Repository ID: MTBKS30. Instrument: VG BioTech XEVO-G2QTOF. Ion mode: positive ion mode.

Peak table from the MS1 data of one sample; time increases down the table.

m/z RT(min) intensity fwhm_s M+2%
385.938 0.73 7.0e2 1 -
100.026 0.73 5.3e2 1 -
640.895 0.73 1.6e3 1 -
642.881 0.73 1.6e3 3 -
452.903 0.73 7.4e2 1 -
498.904 0.73 5.4e2 2 -
585.889 0.73 4.9e2 1 -
73.532 0.73 1.2e3 3 -
243.000 0.73 5.8e2 1 -
240.918 0.73 5.6e2 2 -
203.973 0.74 1.6e3 4 -
385.924 0.74 1.2e3 1 -
524.905 0.74 1.1e3 1 -
525.904 0.74 7.8e2 3 -
450.907 0.74 6.8e2 3 -
286.960 0.74 1.2e3 2 -
296.945 0.74 1.2e3 2 -
452.900 0.74 7.1e2 2 -
451.910 0.74 5.4e2 1 -
219.981 0.74 5.2e2 1 -
87.994 0.74 9.7e2 3 -
82.537 0.74 7.2e2 2 -
643.873 0.74 7.0e2 2 -
584.899 0.74 6.5e2 2 -
94.046 0.74 9.9e2 3 -
613.892 0.74 5.6e2 2 -
271.942 0.74 5.0e2 1 -
82.014 0.74 1.1e3 3 -
265.016 0.74 8.8e2 2 -
204.968 0.74 6.3e2 2 -
198.941 0.75 1.5e3 2 18
68.982 0.75 1.2e3 3 -
216.952 0.75 1.0e3 3 -
526.903 0.75 9.7e2 3 -
115.990 0.75 8.4e2 2 -
413.917 0.75 6.3e2 1 -
185.960 0.75 6.2e2 1 -
288.964 0.75 5.4e2 1 -
228.968 0.75 5.1e2 1 -
412.922 0.75 1.4e3 2 -
411.925 0.75 1.2e3 3 -
134.996 0.75 1.1e3 4 -
116.985 0.75 1.0e3 3 -
219.989 0.75 7.6e2 1 -
354.937 0.75 6.5e2 1 -
413.874 0.75 6.2e2 4 -
583.899 0.75 5.2e2 2 -
298.944 0.75 5.0e2 2 -
82.538 0.75 9.8e2 1 -
496.908 0.75 9.2e2 2 -
66.019 0.75 7.4e2 2 -
611.883 0.75 6.4e2 1 -
263.937 0.75 5.3e2 2 -
498.918 0.75 5.1e2 2 -
524.907 0.75 1.0e3 1 -
88.991 0.75 1.0e3 4 -
240.958 0.75 5.3e2 1 -
385.928 0.76 1.3e3 2 -
286.964 0.76 8.9e2 1 -
129.140 0.76 5.7e2 1 -
107.001 0.76 7.9e2 1 -
227.984 0.76 7.2e2 1 -
113.011 0.76 5.6e2 1 -
525.914 0.76 4.9e2 2 -
524.900 0.76 8.4e2 1 -
451.898 0.76 5.0e2 2 -
198.940 0.76 1.4e3 1 -
288.955 0.76 7.3e2 1 -
239.968 0.76 6.3e2 3 -
312.922 0.76 5.4e2 0 -
185.964 0.76 5.2e2 1 -
106.005 0.76 5.1e2 4 -
410.926 0.76 1.6e3 1 -
84.960 0.76 6.1e2 2 -
263.933 0.76 6.1e2 2 -
426.901 0.76 6.0e2 3 -
228.968 0.76 5.0e2 1 -
125.987 0.76 1.1e3 3 -
296.942 0.76 9.8e2 1 -
68.984 0.76 8.6e2 2 -
149.953 0.76 5.8e2 1 -
286.955 0.77 7.6e2 1 -
356.933 0.77 5.5e2 1 -
413.864 0.77 5.2e2 1 -
160.995 0.77 4.8e2 1 -
116.987 0.77 7.4e2 1 -
411.938 0.77 5.0e2 1 -
114.103 0.77 1.2e3 2 -
411.924 0.77 6.1e2 1 -
129.136 0.77 5.5e2 1 -
130.087 0.78 8.0e2 1 -
129.140 0.78 7.0e2 1 -
350.887 0.78 1.6e3 1 52
238.905 0.78 8.5e2 1 -
324.871 0.78 7.4e2 1 -
520.798 0.78 5.5e2 1 -
520.806 0.79 9.3e2 1 -
237.027 0.79 7.1e2 2 -
239.028 0.79 7.0e2 1 -
602.779 0.79 5.1e2 1 -
